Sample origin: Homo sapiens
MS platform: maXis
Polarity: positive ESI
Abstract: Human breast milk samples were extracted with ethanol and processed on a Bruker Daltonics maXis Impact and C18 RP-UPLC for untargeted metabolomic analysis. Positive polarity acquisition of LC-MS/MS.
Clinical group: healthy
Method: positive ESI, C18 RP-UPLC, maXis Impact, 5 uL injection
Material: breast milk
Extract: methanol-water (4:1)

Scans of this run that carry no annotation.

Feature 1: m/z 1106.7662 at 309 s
101.0713	22
183.1461	33
211.1430	39
226.1187	100
245.1269	21
327.1673	25
340.1624	23
436.2562	38
511.2852	38
624.3729	23

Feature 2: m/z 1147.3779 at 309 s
155.1170	32
183.1486	49
197.1277	37
203.1210	65
211.1443	54
226.1193	100
323.1721	47
436.2553	58
511.2883	36
1143.6448	35

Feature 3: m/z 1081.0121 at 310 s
169.1331	51
183.1471	76
203.1192	59
211.1455	48
226.1184	100
323.1740	64
354.1768	32
436.2529	71
624.3668	46
946.5427	33

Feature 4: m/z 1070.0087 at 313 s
169.1330	18
183.1492	47
211.1428	53
226.1175	100
323.1713	30
325.1861	18
354.1740	20
436.2526	27
453.2411	25
624.3681	21

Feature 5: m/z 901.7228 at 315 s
155.1169	19
169.1341	20
183.1505	25
203.1209	19
211.1443	36
226.1166	100
233.1286	14
323.1677	19
354.1746	17
453.2482	14

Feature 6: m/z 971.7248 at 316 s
169.1352	20
183.1475	39
197.1303	30
203.1210	24
211.1424	48
226.1183	100
323.1704	30
354.1767	22
511.2874	21
624.3751	19

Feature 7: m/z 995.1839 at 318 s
115.0878	28
183.1505	43
198.1236	34
211.1441	57
226.1183	100
245.1292	36
323.1725	47
324.2281	36
436.2534	30
453.2450	29

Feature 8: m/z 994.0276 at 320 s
183.1478	58
198.1225	54
211.1441	57
226.1164	100
323.1708	47
340.1608	31
354.1774	30
410.2399	53
436.2506	35
453.2472	49

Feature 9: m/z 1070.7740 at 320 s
183.1494	46
198.1244	37
211.1415	50
226.1194	100
323.1672	29
436.2547	26
453.2415	25
511.2829	46
598.3053	23
624.3663	22

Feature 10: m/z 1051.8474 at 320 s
183.1492	26
198.1257	25
211.1448	29
226.1171	100
323.1688	35
354.1741	24
436.2564	26
453.2512	31
598.3091	21
624.3677	24

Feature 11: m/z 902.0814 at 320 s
115.0863	20
183.1485	52
197.1301	29
198.1261	20
211.1440	21
226.1185	100
323.1714	27
325.1836	24
436.2598	19
507.2170	25

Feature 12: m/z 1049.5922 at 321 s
169.1314	23
183.1487	50
197.1285	22
198.1248	27
211.1429	43
226.1167	100
323.1744	25
436.2556	34
440.2519	22
511.2919	26
